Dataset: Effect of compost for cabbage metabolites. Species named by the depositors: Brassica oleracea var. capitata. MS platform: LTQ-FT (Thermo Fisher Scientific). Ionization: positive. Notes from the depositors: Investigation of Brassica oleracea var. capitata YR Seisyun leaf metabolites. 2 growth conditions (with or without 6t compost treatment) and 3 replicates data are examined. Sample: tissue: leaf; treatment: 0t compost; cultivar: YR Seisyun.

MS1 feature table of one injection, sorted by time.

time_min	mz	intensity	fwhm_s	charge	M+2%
16.30	356.039	1.2e4	8	-	-
16.30	198.185	9.3e3	21	-	-
16.36	1119.644	1.2e4	14	-	-
16.36	438.154	1.1e4	13	-	-
16.39	188.017	1.6e4	38	-	-
16.49	540.611	4.0e4	14	-	-
16.49	448.188	2.1e4	10	-	-
16.49	448.181	2.1e4	9	-	-
16.49	811.901	9.1e3	23	-	-
16.51	357.106	1.5e4	6	-	-
16.51	177.549	1.5e4	4	-	-
16.54	177.552	1.8e4	6	-	-
16.56	378.039	3.5e4	200	-	-
16.56	224.185	1.9e4	27	-	-
16.56	328.087	8.5e3	11	-	-
16.59	355.109	3.5e4	14	-	-
16.59	709.197	3.1e4	9	-	-
16.59	726.209	1.8e4	11	-	-
16.59	731.177	1.5e4	8	-	-
16.59	559.108	1.3e4	6	-	-
16.59	391.284	1.2e4	72	-	-
16.59	177.550	9.8e3	14	-	-
16.59	355.088	9.1e3	8	-	-
16.62	987.461	3.2e4	14	2	-
16.62	177.551	3.1e4	11	-	-
16.62	177.549	3.0e4	14	-	-
16.62	733.155	2.3e4	9	-	-
16.62	1080.318	2.1e4	8	-	-
16.62	1087.248	2.0e4	9	1	-
16.62	372.126	1.6e4	19	-	-
16.62	1495.784	1.2e4	29	-	-
16.62	496.053	1.2e4	5	-	-
16.62	294.263	1.2e4	40	-	-
16.62	177.553	1.2e4	8	-	-
16.62	195.087	1.1e4	19	-	-
16.62	372.119	1.1e4	14	-	-
16.64	249.206	1.8e4	33	-	-
16.64	309.997	1.3e4	89	-	-
16.71	381.035	2.5e4	11	-	-
16.74	811.904	8.5e3	19	-	-
16.77	189.018	9.6e3	60	-	-
16.80	1146.752	1.5e4	15	1	-
16.80	834.407	8.7e3	29	-	-
16.83	818.913	2.0e4	15	-	-
16.83	308.000	1.0e4	13	-	-
16.83	812.417	1.0e4	24	-	-
16.89	541.280	1.3e4	14	-	-
16.94	469.353	3.1e4	13	-	-
16.94	1139.650	1.4e4	20	1	-
16.94	495.113	1.1e4	17	-	-
16.94	117.590	8.9e3	25	-	-
16.97	551.351	2.5e4	29	-	-
17.00	327.107	3.7e4	8	-	-
17.00	281.095	3.5e4	7	-	-
17.00	188.019	1.6e4	72	-	-
17.05	382.029	1.8e4	32	-	-
17.08	246.122	2.9e4	13	-	-
17.11	1021.260	2.8e4	8	-	-
17.11	381.035	2.7e4	13	-	-
17.11	1121.728	1.2e4	25	-	-
17.11	1102.620	1.1e4	41	-	-
17.11	294.264	1.0e4	18	-	-
17.15	223.528	1.1e4	16	-	-
17.18	1034.444	3.2e4	19	2	-
17.18	485.117	2.9e4	16	-	-
17.18	555.052	2.8e4	16	-	-
17.18	184.553	2.3e4	12	-	-
17.18	380.041	8.4e3	34	-	-
17.22	466.107	3.2e4	14	-	-
17.22	1265.233	3.2e4	7	-	-
17.22	249.206	2.4e4	22	-	-
17.22	449.055	2.3e4	11	-	-
17.22	233.048	2.2e4	14	-	-
17.22	369.119	2.2e4	14	-	-
17.22	914.104	2.1e4	9	-	-
17.22	931.129	1.9e4	14	-	-
17.22	184.556	1.7e4	14	-	-
17.22	233.045	1.6e4	14	-	-
17.22	914.134	1.6e4	9	-	-
17.22	957.108	1.5e4	8	-	-
17.22	408.575	1.4e4	14	-	-
17.22	1362.216	1.0e4	8	-	-
17.25	544.014	4.7e4	19	-	-
17.25	233.047	2.9e4	17	-	-
17.25	948.209	2.5e4	14	-	-
17.25	449.063	2.3e4	16	-	-
17.25	184.554	2.2e4	8	-	-
17.25	834.154	1.9e4	9	-	-
17.25	233.043	1.9e4	14	-	-
17.25	834.181	1.8e4	12	-	-
17.25	233.051	1.4e4	8	-	-
17.25	1043.459	1.3e4	12	-	-
17.25	308.000	1.2e4	19	-	-
17.25	1497.852	9.9e3	16	-	-
17.28	198.185	1.6e4	22	-	-
17.28	1495.782	1.5e4	155	-	-
17.31	1074.367	1.5e4	24	-	-
17.31	142.097	8.5e3	12	-	-
17.31	380.036	8.4e3	22	-	-
17.42	188.019	1.7e4	51	-	-
